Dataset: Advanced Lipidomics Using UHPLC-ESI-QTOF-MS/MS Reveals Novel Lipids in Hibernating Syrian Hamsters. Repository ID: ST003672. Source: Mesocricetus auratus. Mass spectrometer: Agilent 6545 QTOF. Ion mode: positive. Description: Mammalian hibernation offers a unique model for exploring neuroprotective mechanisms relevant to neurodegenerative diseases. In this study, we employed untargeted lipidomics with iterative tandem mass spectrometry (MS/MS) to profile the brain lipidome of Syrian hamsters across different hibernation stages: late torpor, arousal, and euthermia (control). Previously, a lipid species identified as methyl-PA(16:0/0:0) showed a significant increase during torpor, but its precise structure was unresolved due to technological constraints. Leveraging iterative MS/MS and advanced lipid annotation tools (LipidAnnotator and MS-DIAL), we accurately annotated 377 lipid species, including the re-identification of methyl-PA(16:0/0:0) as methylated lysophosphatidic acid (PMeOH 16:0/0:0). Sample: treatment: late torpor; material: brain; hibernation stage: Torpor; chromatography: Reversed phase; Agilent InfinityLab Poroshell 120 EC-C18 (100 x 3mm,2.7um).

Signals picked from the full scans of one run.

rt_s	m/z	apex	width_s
214	465.330	7.5e2	22
215	312.362	1.1e3	92
215	437.302	1.0e3	5
215	466.368	6.6e2	90
216	172.115	1.2e3	126
216	558.355	1.1e3	4
216	389.261	6.3e2	56
216	240.154	5.7e2	71
217	496.420	4.3e3	117
217	391.350	1.6e3	151
217	463.316	9.3e2	109
217	298.310	8.5e2	5
218	389.397	1.1e3	93
218	256.299	5.5e2	26
219	530.321	2.1e3	5
219	552.303	1.1e3	5
219	140.069	7.1e2	35
219	342.266	6.3e2	59
220	453.398	1.4e3	110
221	439.382	1.8e3	195
221	357.300	6.3e2	5
222	379.282	4.6e3	4
222	388.394	3.3e3	106
222	374.327	7.4e2	14
222	395.256	7.1e2	4
223	436.268	6.7e2	65
223	232.930	6.3e2	66
224	228.196	1.7e3	7
224	408.308	1.3e3	7
224	383.329	5.6e2	58
225	241.074	5.1e3	5
225	611.168	5.0e3	5
225	593.157	4.8e3	5
225	612.168	3.2e3	5
225	613.166	2.6e3	4
225	355.070	1.7e3	5
225	389.112	1.3e3	5
225	633.149	1.3e3	4
225	363.310	9.3e2	102
225	297.082	9.1e2	4
225	484.409	6.7e2	63
225	554.461	5.6e2	14
226	452.394	4.7e3	121
226	399.367	1.7e3	5
226	309.290	1.5e3	6
226	207.032	1.4e3	4
226	400.377	6.5e2	56
228	172.097	6.1e2	39
228	510.434	5.9e2	14
229	541.451	1.3e3	106
230	520.420	5.8e2	10
231	408.368	3.3e3	117
231	405.368	1.3e3	65
232	532.367	1.4e3	7
232	538.388	8.5e2	4
232	534.354	6.9e2	10
233	395.356	1.3e3	127
234	488.311	4.1e3	4
234	510.294	2.0e3	5
234	364.256	8.9e2	6
234	575.420	8.4e2	7
234	744.581	5.7e2	31
235	363.253	1.6e3	11
235	421.305	7.1e2	9
236	615.486	1.0e3	198
236	700.552	6.1e2	48
237	819.237	1.1e3	4
237	409.372	1.0e3	106
237	383.257	7.4e2	4
238	367.281	2.3e3	5
238	202.962	6.3e2	58
238	378.329	6.1e2	68
238	778.210	5.6e2	7
239	190.942	2.8e3	267
239	395.306	2.4e3	6
239	429.289	2.0e3	5
239	457.321	1.9e3	6
239	423.337	1.6e3	7
239	151.096	1.5e3	146
239	628.499	1.4e3	70
239	492.345	1.2e3	5
239	443.344	1.0e3	292
239	493.354	7.0e2	4
239	226.181	5.8e2	11
240	443.305	2.1e3	6
240	409.320	2.0e3	6
240	411.246	1.2e3	5
240	385.178	6.9e2	123
240	415.274	6.9e2	5
240	251.185	6.0e2	23
240	656.530	5.8e2	55
240	374.362	5.7e2	57
241	328.321	5.1e3	5
241	157.141	8.3e2	18
241	437.353	8.0e2	8
241	284.295	7.5e2	5
241	710.139	6.9e2	13
241	528.435	6.2e2	9
241	519.379	6.0e2	76
242	386.378	1.8e3	7
242	364.342	1.1e3	109
243	314.305	8.9e2	4
243	612.503	6.6e2	53
243	585.447	6.5e2	9
244	703.509	6.3e2	21
245	242.284	9.0e2	144
245	426.370	5.5e2	23
246	385.379	2.6e3	85
246	614.142	1.1e3	5
246	450.377	9.8e2	8
246	456.405	8.5e2	4
246	415.342	8.0e2	4
246	681.495	7.6e2	10
247	371.101	3.9e3	4
247	455.336	2.0e3	4
247	659.482	8.5e2	15
247	355.368	7.7e2	105
248	354.336	1.3e3	5
248	412.389	1.1e3	9
248	568.477	7.3e2	46
248	382.404	6.3e2	37
249	637.469	1.0e3	8
249	281.247	7.6e2	8
250	363.287	5.3e3	4
250	413.374	3.3e3	12
250	355.321	2.7e3	11
250	553.421	1.8e3	4
250	524.451	7.8e2	45
250	318.279	6.1e2	76
251	419.275	7.9e2	51
251	226.988	6.1e2	37
252	739.605	4.2e3	3
252	397.271	2.9e3	5
252	359.315	2.1e3	5
252	341.304	1.8e3	5
252	615.457	1.0e3	16
252	281.051	1.0e3	3
252	725.521	6.5e2	38
252	485.439	5.6e2	29
252	299.061	5.6e2	4
253	536.372	7.7e2	4
253	523.117	7.1e2	5
253	1168.849	6.7e2	4
254	365.302	3.1e3	5
254	552.402	1.9e3	5
254	593.443	1.0e3	10
254	258.279	6.0e2	43
254	409.183	6.0e2	52
255	340.393	3.4e3	76
255	525.427	1.4e3	5
255	571.430	1.2e3	14
255	1124.823	8.4e2	13
255	629.502	6.7e2	80
255	480.423	6.5e2	45
255	310.311	6.2e2	5
255	616.464	5.9e2	425
256	202.180	6.8e2	70
256	586.465	5.5e2	56
257	578.416	1.5e3	5
257	372.346	1.3e3	13
257	370.386	1.0e3	74
257	549.417	7.4e2	26
258	439.342	3.1e3	5
258	455.385	2.7e3	4
258	188.968	1.4e3	148
258	1080.797	7.2e2	21
258	180.126	5.8e2	75
258	171.138	5.7e2	9
259	445.120	5.4e3	4
259	783.663	4.9e3	7
259	667.176	4.7e3	4
259	456.369	3.8e3	5
259	371.101	3.7e3	5
259	223.064	2.9e3	5
259	685.187	1.9e3	4
259	315.093	1.8e3	4
259	297.083	1.7e3	4
259	314.304	1.4e3	5
259	821.514	8.2e2	5
259	573.412	7.6e2	6
259	186.995	6.1e2	211
259	351.329	5.6e2	18
260	747.592	3.3e3	4
260	395.305	2.9e3	7
260	279.159	2.7e3	5
260	409.320	2.6e3	7
260	463.303	2.2e3	5
260	106.966	2.1e3	232
260	267.268	1.9e3	5
260	457.285	1.8e3	6
260	529.232	1.5e3	4
260	769.574	1.5e3	5
260	113.133	1.4e3	7
260	437.352	1.3e3	9
260	167.034	1.2e3	7
260	539.286	1.1e3	4
260	1036.771	9.0e2	7
260	415.275	7.9e2	8
260	659.511	7.0e2	129
260	210.197	6.7e2	96
